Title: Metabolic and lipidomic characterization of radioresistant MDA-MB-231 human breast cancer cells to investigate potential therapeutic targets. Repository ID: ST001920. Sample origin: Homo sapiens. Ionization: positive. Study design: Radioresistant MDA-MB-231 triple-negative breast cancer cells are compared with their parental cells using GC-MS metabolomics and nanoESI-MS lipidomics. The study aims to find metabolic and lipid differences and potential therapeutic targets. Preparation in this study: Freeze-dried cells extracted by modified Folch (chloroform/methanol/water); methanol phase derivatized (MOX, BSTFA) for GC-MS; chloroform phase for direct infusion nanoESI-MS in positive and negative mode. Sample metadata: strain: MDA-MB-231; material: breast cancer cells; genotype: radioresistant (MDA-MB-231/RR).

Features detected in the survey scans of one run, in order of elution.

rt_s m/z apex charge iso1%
32 894.9 2.4e4 - -
32 748.5 2.3e4 - -
32 1033.7 2.3e4 - -
32 790.8 2.1e4 - -
32 778.2 2.0e4 - -
32 582.9 2.0e4 - -
32 827.4 1.8e4 - -
32 771.5 1.6e4 - -
32 532.1 3.6e4 - -
32 822.6 2.9e4 - -
32 781.6 2.4e4 - -
32 567.0 2.4e4 - -
32 615.8 2.2e4 - -
32 706.5 2.7e4 - -
32 584.8 2.6e4 - -
32 1039.0 2.0e4 - -
32 690.3 1.8e4 - -
32 663.3 1.7e4 - -
32 593.2 3.5e4 - -
32 896.2 2.8e4 - -
32 830.2 2.5e4 - -
32 775.5 2.4e4 - -
32 792.5 2.1e4 - -
32 1056.1 1.7e4 - -
32 847.2 1.7e4 - -
32 798.6 2.5e4 - -
32 718.0 2.2e4 - -
32 643.0 2.2e4 - -
32 1039.4 2.1e4 - -
32 766.5 1.8e4 - -
32 746.5 3.4e4 - -
32 623.3 2.5e4 - -
32 508.8 2.4e4 - -
32 810.5 2.3e4 - -
32 809.5 2.3e4 - -
32 826.0 2.2e4 - -
32 550.1 1.9e4 - -
32 794.9 1.8e4 - -
32 1018.3 1.7e4 - -
33 823.3 2.3e4 - -
